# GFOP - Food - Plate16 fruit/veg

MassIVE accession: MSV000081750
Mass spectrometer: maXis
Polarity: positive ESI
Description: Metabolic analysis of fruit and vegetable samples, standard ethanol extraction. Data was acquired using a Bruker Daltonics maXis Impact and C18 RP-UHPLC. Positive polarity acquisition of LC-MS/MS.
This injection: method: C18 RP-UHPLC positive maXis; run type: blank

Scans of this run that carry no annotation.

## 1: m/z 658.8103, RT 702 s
mz,intensity
563.382,395
525.353,566
505.334,542
496.833,411
496.327,531
467.812,501
467.306,999
447.294,814
438.792,406
438.289,946
409.771,329
409.268,770
389.253,631
380.750,362
380.246,659
351.226,316
175.134,464
117.091,360

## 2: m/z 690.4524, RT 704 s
mz,intensity
687.792,54
687.572,35
687.464,87
687.127,80
686.802,174
672.763,36
668.790,100
668.460,343
668.127,686
667.790,999
667.455,965
667.111,51
666.765,40

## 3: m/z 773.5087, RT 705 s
mz,intensity
773.508,999
771.496,135
771.429,30
770.481,26
668.120,29
667.791,43
667.444,21
492.255,43
491.252,105
489.246,26
470.268,23
469.270,105
327.228,120
325.216,21
195.005,17
170.980,56

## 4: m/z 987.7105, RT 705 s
mz,intensity
987.717,604
911.630,600
853.582,677
796.548,543
795.548,894
737.505,879
679.463,995
621.422,885
563.382,900
505.337,751
447.295,600
389.253,582
244.168,428
233.176,533
186.122,660
175.132,636
157.104,780
117.089,999

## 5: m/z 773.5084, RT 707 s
mz,intensity
773.509,999
771.489,108
771.434,23
668.127,19
667.797,36
667.463,27
492.255,23
491.252,104
470.272,43
469.276,74
328.236,27
327.229,144
170.981,39
110.072,44

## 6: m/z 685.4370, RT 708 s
mz,intensity
685.437,999
667.791,6

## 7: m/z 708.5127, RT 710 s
mz,intensity
687.473,137
687.136,63
686.801,76
686.468,106
667.792,94
667.460,65
665.455,145
664.458,466
663.455,999
609.401,104
608.398,419
607.394,930
553.337,69
552.333,310
551.330,888
496.271,244
495.269,622
439.203,91

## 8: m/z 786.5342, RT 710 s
mz,intensity
786.530,62
783.875,34
664.462,80
663.452,146
608.397,66
607.393,193
552.335,50
551.328,193
496.272,32
495.270,76
125.083,267
124.087,999
123.092,147

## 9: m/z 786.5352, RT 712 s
mz,intensity
786.538,185
783.861,36
667.799,37
664.457,43
663.456,162
608.407,39
607.395,184
603.534,45
552.338,53
551.329,148
496.268,49
495.269,84
184.071,41
126.106,42
125.083,211
124.087,999
123.092,125

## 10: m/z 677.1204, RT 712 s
mz,intensity
677.121,999
663.451,189
608.397,103
607.391,275
552.330,97
551.330,330
496.324,72
496.271,61
495.265,248
467.306,97
447.294,83
439.204,88
438.289,69
437.285,50
409.269,100
380.250,67
175.135,90
117.091,80

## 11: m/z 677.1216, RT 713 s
mz,intensity
677.117,999
663.461,92
661.451,78
621.423,84
607.392,124
563.374,73
551.329,97
525.356,108
505.337,95
496.328,132
495.320,85
467.809,76
467.307,145
447.295,87
438.288,112
409.272,98
389.256,89
117.091,135

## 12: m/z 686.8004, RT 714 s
mz,intensity
686.800,999
679.463,24
621.418,18
563.381,21
554.374,14
525.346,15
505.335,24
496.829,15
496.330,18
467.311,31
447.293,26
438.789,20
438.288,31
409.269,32
389.250,24
380.245,24
313.201,14
117.092,15

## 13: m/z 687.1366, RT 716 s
mz,intensity
687.136,999
685.436,44
679.463,24
621.421,17
563.379,19
525.353,17
505.334,17
496.830,12
496.330,16
467.813,13
467.311,25
447.295,24
438.288,25
409.768,12
409.268,20
389.252,19
380.247,22
351.226,12

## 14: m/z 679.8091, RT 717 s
mz,intensity
677.454,749
677.121,551
676.788,856
621.416,399
563.382,431
525.350,500
505.334,442
496.330,725
467.811,447
467.311,999
447.295,859
438.288,805
409.269,826
389.253,601
380.246,488
175.132,345
157.104,392
117.090,368

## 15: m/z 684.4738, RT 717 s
mz,intensity
679.462,715
621.420,650
563.380,502
525.351,475
505.335,505
496.833,374
496.331,618
467.811,410
467.309,849
447.295,637
438.791,427
438.287,999
409.771,421
409.267,874
389.251,695
380.246,430
351.226,407
117.091,379

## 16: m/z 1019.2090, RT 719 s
mz,intensity
1019.207,999
1017.679,163
1017.230,17
1016.729,19
1016.223,15
969.667,21
911.635,21
796.548,18
795.551,17
738.501,16
737.509,25
679.459,21
621.412,22
563.385,20
447.290,19
215.145,17
186.126,27
175.132,15

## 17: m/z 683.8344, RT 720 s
mz,intensity
679.460,745
621.418,651
563.378,591
525.350,423
505.338,659
496.833,395
496.332,781
467.812,429
467.311,891
447.293,999
438.791,523
438.290,908
409.769,404
409.268,788
389.252,607
380.248,691
351.227,504
117.091,401

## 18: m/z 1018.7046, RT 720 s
mz,intensity
1018.708,999
1016.231,18
969.656,14
911.634,21
853.582,32
795.546,41
737.497,31
679.466,33
621.422,27
563.373,27
505.334,31
447.294,21
389.253,14
186.124,22
175.132,18
157.120,30
117.092,19
99.082,20

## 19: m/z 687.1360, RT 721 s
mz,intensity
687.136,999
679.462,21
621.420,18
563.377,16
554.371,11
525.351,14
505.335,18
496.832,11
496.329,19
467.812,12
467.311,22
447.294,21
438.289,26
409.770,11
409.270,24
389.251,16
380.246,16
117.091,11

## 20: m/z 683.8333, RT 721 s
mz,intensity
679.460,859
621.420,730
563.378,501
525.350,459
505.336,592
496.835,445
496.330,876
467.812,496
467.310,762
447.294,937
438.790,527
438.289,999
409.770,407
409.268,952
389.252,645
380.247,698
351.227,432
117.091,473

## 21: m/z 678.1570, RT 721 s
mz,intensity
621.412,329
583.395,333
525.349,600
505.333,497
496.833,415
496.330,657
467.814,505
467.309,945
447.294,727
438.792,472
438.289,999
409.771,423
409.267,967
389.253,490
380.246,696
313.200,323
186.125,427
117.091,440

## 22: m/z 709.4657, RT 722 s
mz,intensity
707.488,45
707.153,51
706.818,94
706.545,33
706.479,243
706.143,225
705.802,104
688.462,47
688.135,113
687.803,232
687.472,664
687.135,927
686.801,999
559.522,42

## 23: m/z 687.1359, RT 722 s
mz,intensity
687.136,999
685.440,13
679.464,23
621.419,18
563.376,16
525.353,13
505.335,16
496.832,11
496.331,18
467.810,10
467.310,23
447.295,24
438.793,12
438.288,26
409.269,23
389.254,18
380.246,16
117.091,10

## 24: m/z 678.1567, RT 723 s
mz,intensity
525.349,568
505.337,461
496.833,389
496.330,772
467.809,453
467.310,894
447.295,697
438.789,577
438.288,983
409.769,636
409.266,999
389.254,772
380.248,887
351.225,508
313.201,386
175.133,404
157.103,371
117.091,535

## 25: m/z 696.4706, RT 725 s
mz,intensity
696.470,999
693.133,45
681.130,41
679.464,59
622.420,27
573.489,56
560.528,27
559.520,77
551.502,34
525.354,35
447.292,30
445.275,25
438.290,30
437.781,27
380.248,27
157.121,28
148.997,47
117.090,26

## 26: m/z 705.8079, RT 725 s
mz,intensity
705.805,999
703.522,27
703.430,46
690.800,22
688.147,39
687.807,95
687.468,168
687.138,389
686.799,374
679.460,26
649.416,29
641.510,69
578.519,42
577.517,105
533.336,22
481.305,26
409.267,35
99.080,29

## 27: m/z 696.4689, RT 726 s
mz,intensity
696.469,999
681.470,30
681.129,48
591.370,28
573.492,33
559.519,68
551.507,30
533.326,23
466.302,45
438.286,42
417.248,28
389.252,24
351.227,27
200.117,28
186.123,35
148.995,67
117.091,28
115.081,34

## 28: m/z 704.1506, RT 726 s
mz,intensity
691.135,257
690.477,351
690.136,330
687.468,461
687.140,680
686.807,898
649.420,360
641.511,284
578.522,283
577.518,999
563.372,331
510.330,218
496.329,288
467.308,216
452.291,189
447.302,247
417.248,513
117.085,193

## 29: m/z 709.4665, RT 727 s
mz,intensity
707.609,35
707.485,95
707.148,185
706.815,508
706.481,999
706.144,904
705.804,587
705.470,40
688.135,38
687.804,205
687.468,264
687.136,507
686.803,401
642.516,109
641.511,192

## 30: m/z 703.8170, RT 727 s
mz,intensity
690.804,404
690.461,789
690.140,465
687.136,681
686.806,737
679.462,402
591.374,708
577.523,999
568.373,514
563.381,443
505.342,475
475.292,791
467.813,394
467.310,492
447.294,509
423.265,397
389.256,441
87.044,546

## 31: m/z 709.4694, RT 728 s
mz,intensity
707.828,43
707.485,90
707.152,289
706.815,576
706.481,999
706.141,906
705.804,482
705.466,32
690.792,31
690.458,32
688.141,38
687.802,70
687.472,167
687.137,275
686.800,305
642.519,59
641.512,164
283.265,31

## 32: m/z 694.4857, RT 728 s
mz,intensity
692.814,500
692.463,999
692.124,482
681.487,459
680.798,856
679.465,504
649.414,580
591.372,500
563.376,477
559.519,633
475.286,526
467.310,477
438.283,691
417.239,544
411.432,522
381.384,642
157.122,624
117.091,441

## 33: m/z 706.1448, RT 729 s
mz,intensity
706.143,999
690.794,26
687.805,27
687.473,52
687.136,92
686.802,85
641.511,72
578.530,25
577.511,25
554.371,29
505.338,24
496.333,25
475.288,32
467.316,33
452.287,27
423.268,26
409.269,23
283.264,35

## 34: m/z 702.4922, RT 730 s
mz,intensity
699.485,770
690.457,641
621.412,489
591.375,495
577.518,961
533.329,716
525.352,483
510.333,597
505.331,495
496.332,999
481.312,501
475.287,493
467.306,770
447.294,639
423.260,483
409.265,834
389.255,629
148.997,580

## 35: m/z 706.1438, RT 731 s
mz,intensity
706.146,999
690.465,27
690.136,19
687.131,28
686.801,28
621.411,26
577.522,25
554.369,20
505.335,20
496.326,22
467.308,32
452.283,19
447.295,22
438.289,27
423.263,20
409.264,33
389.253,18
117.090,18

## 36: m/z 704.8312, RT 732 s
mz,intensity
679.457,726
621.419,605
578.526,377
554.873,385
554.375,399
525.350,422
505.335,491
496.830,378
496.332,762
467.313,582
447.296,999
438.291,805
409.768,389
409.268,789
389.253,483
380.245,452
186.125,411
117.091,438

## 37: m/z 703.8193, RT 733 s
mz,intensity
679.464,666
621.420,589
583.396,445
577.521,622
563.382,468
554.369,380
525.347,551
505.332,578
496.832,673
496.330,730
467.308,999
447.294,616
438.792,379
438.288,965
409.268,631
389.254,650
380.248,602
117.090,347

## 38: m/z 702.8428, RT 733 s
mz,intensity
679.456,674
621.420,648
583.394,310
577.520,373
563.383,484
554.375,445
525.353,429
505.334,382
496.331,787
467.310,715
447.293,599
438.290,917
409.769,329
409.267,999
389.253,460
380.248,564
186.124,314
117.091,546

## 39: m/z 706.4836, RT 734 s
mz,intensity
706.484,999
679.460,20
621.423,18
563.382,18
554.370,12
525.348,14
505.339,17
496.833,14
496.329,24
467.813,15
467.309,25
447.293,22
438.289,29
409.768,13
409.268,34
389.252,15
380.248,23
117.091,12

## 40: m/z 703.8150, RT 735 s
mz,intensity
679.463,691
621.420,679
563.381,548
525.350,697
505.337,636
496.834,456
496.333,715
467.811,587
467.309,643
447.296,930
438.792,485
438.289,944
409.772,603
409.268,999
389.250,524
380.248,808
351.227,535
117.090,427

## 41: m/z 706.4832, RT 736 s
mz,intensity
706.482,999
679.458,18
621.422,20
563.377,15
525.852,13
525.351,21
505.336,19
496.833,13
496.330,22
467.810,13
467.310,32
447.293,17
438.787,15
438.287,29
409.267,30
389.251,20
380.245,24
186.123,13

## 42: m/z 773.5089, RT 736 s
mz,intensity
773.507,999
771.609,22
771.487,76
770.613,16
706.144,33
492.261,24
491.249,75
470.272,20
469.269,76
328.232,22
327.228,115
170.981,31

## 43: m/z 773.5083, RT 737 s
mz,intensity
773.508,999
771.648,15
771.490,64
770.632,15
770.569,17
770.511,16
707.151,19
706.491,27
706.154,33
492.260,40
491.256,109
470.270,34
469.268,80
328.231,30
327.228,75
170.977,17

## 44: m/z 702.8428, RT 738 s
mz,intensity
679.461,489
621.417,579
563.379,514
525.852,416
525.353,539
505.333,630
496.832,598
496.333,683
467.813,552
467.311,889
447.293,920
438.791,530
438.289,999
409.769,435
409.268,948
389.253,587
380.245,632
351.226,396

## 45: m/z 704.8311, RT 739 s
mz,intensity
679.464,677
621.417,611
563.377,517
554.370,536
525.349,547
505.336,590
496.829,374
496.330,735
467.810,427
467.310,999
447.293,776
438.791,454
438.289,872
409.267,981
389.252,738
380.245,582
175.133,381
117.090,477

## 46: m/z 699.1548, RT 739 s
mz,intensity
679.456,399
621.411,490
583.392,380
554.371,380
525.352,471
505.335,435
496.833,377
496.330,696
467.309,842
447.293,891
438.795,539
438.288,958
409.768,386
409.267,999
389.249,657
380.247,871
351.225,411
117.093,410

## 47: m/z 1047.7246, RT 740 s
mz,intensity
1047.728,999
1045.754,48
1045.236,24
853.575,23
795.552,27
737.497,24
679.464,23
621.411,31
563.379,30
505.337,27
447.290,32
206.141,24
186.126,27
157.104,25

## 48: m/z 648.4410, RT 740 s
mz,intensity
648.438,999
645.548,100
337.109,87
321.237,73

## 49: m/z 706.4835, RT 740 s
mz,intensity
706.483,999
679.461,19
621.423,17
563.379,16
554.374,11
525.352,19
505.337,15
496.835,11
496.331,24
467.807,12
467.309,22
447.295,23
438.789,11
438.288,33
409.771,10
409.268,26
389.253,16
380.247,19

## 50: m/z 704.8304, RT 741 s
mz,intensity
679.462,780
621.419,615
563.378,570
554.372,578
525.855,481
525.351,736
505.334,742
496.833,593
496.330,743
467.810,514
467.310,992
447.295,840
438.288,999
409.267,979
389.250,719
380.247,759
351.226,458
117.090,438

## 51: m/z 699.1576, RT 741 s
mz,intensity
679.458,418
563.377,403
554.370,452
525.353,603
505.335,452
496.328,662
467.311,999
447.293,712
438.791,345
438.288,927
409.769,367
409.270,546
389.252,661
380.248,592
371.240,392
351.226,386
313.202,365
117.090,402

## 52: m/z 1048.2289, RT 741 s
mz,intensity
1048.225,999
1046.728,19
1028.710,20
911.626,30
853.578,19
796.544,29
795.553,33
737.513,22
621.421,27
447.301,26
186.123,32
157.122,22

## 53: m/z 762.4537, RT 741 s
mz,intensity
759.549,33
707.823,68
707.482,131
707.152,435
706.818,539
706.485,999
706.147,820
101.069,33

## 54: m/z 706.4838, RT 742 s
mz,intensity
706.484,999
679.461,19
621.418,19
563.377,19
554.373,12
525.352,17
505.335,22
496.830,12
496.329,24
467.310,26
447.295,18
438.790,14
438.288,30
409.769,11
409.266,26
389.252,19
380.246,21
313.200,11

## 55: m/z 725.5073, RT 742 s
mz,intensity
725.501,999
707.481,49
707.150,88
706.817,248
706.481,460
706.148,420
686.436,49
685.436,127
603.532,74
601.503,41
600.507,185
599.501,500
597.485,40
578.525,103
577.519,243
469.270,81
167.007,52
148.998,884

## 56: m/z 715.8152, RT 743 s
mz,intensity
715.812,999
712.439,45
578.524,48
577.514,173
467.313,61
423.270,77
417.241,45
389.252,53
380.245,54

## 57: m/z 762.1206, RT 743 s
mz,intensity
707.492,130
707.151,340
706.819,592
706.480,999
706.226,34
706.149,605
101.074,39

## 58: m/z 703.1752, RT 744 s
mz,intensity
679.462,753
621.422,645
563.377,490
554.370,355
525.352,581
505.335,490
496.833,499
496.330,950
467.810,512
467.310,886
447.293,771
438.794,445
438.289,999
409.269,925
389.254,558
380.248,641
186.124,344
175.134,340

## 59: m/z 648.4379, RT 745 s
mz,intensity
648.439,999
337.107,121

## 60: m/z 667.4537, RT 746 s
mz,intensity
667.452,999
665.437,73
664.497,68

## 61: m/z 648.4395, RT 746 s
mz,intensity
648.445,999
447.296,55

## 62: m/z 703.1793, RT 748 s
mz,intensity
679.461,439
621.417,454
563.380,382
554.367,324
525.354,578
505.334,493
496.831,372
496.330,752
467.810,498
467.310,954
447.292,546
438.789,383
438.289,838
409.268,999
389.252,481
380.245,789
351.225,331
117.091,366

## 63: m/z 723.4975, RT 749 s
mz,intensity
723.491,70
721.478,120
720.558,61
709.474,87
706.150,93
685.436,121
600.507,235
599.500,628
597.485,82
578.521,228
577.520,534
563.377,55
469.269,101
443.257,79
438.285,60
394.242,60
167.009,85
148.998,999

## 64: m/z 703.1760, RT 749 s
mz,intensity
679.459,475
621.413,398
583.388,351
563.375,623
554.375,368
525.356,715
505.334,556
496.827,337
496.330,803
467.812,577
467.307,964
447.293,785
438.792,726
438.289,918
409.267,999
389.253,638
380.245,647
351.225,414

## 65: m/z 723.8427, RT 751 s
mz,intensity
721.483,87
706.156,127
685.437,75
679.460,42
617.507,42
600.502,204
599.505,506
578.524,224
577.520,505
496.335,63
470.272,44
469.270,163
467.304,57
443.259,45
438.287,63
423.270,44
167.009,80
148.998,999

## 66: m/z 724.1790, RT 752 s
mz,intensity
722.480,70
706.145,89
685.438,75
679.458,67
621.410,66
600.506,236
599.501,559
578.527,168
577.521,500
505.332,69
469.275,95
443.259,77
438.291,85
409.267,98
389.254,69
167.009,87
148.998,999
117.093,74

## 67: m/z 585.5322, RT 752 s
mz,intensity
585.535,999
582.876,13

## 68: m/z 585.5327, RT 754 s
mz,intensity
585.533,999

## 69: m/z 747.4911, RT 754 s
mz,intensity
747.489,999
744.499,83
744.161,80
726.498,84
726.161,119
725.832,162
725.491,165
626.523,97
625.517,416
604.539,125
603.534,549
469.272,238
465.243,76
443.261,77
301.211,115
265.254,98
167.010,98
148.998,693

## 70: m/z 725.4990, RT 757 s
mz,intensity
725.496,999
679.461,29
621.418,26
600.503,31
599.506,59
578.522,23
577.517,37
525.352,27
496.332,28
469.271,19
467.813,19
467.310,28
447.294,25
438.290,38
409.268,34
380.248,21
167.009,17
148.997,131

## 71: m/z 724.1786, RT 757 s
mz,intensity
679.457,182
621.420,222
600.504,241
599.500,582
578.523,227
577.520,496
525.349,251
505.329,194
496.327,262
467.813,165
467.306,225
447.297,173
438.794,165
438.288,290
409.266,270
389.254,152
380.245,195
148.997,999

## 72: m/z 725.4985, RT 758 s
mz,intensity
725.497,999
679.463,19
621.418,20
599.500,50
577.521,34
554.873,17
525.349,20
505.337,23
496.328,32
467.809,19
467.309,30
447.292,26
438.789,18
438.288,32
409.266,27
389.252,20
380.245,28
148.997,80

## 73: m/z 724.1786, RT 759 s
mz,intensity
679.459,219
621.416,291
600.510,217
599.502,576
578.529,217
577.520,467
563.378,170
554.875,170
525.350,262
505.338,201
496.331,305
467.810,205
467.311,350
447.296,260
438.290,406
409.267,390
380.247,323
148.998,999

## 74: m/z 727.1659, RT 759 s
mz,intensity
727.170,41
725.497,999
599.502,47
148.997,67
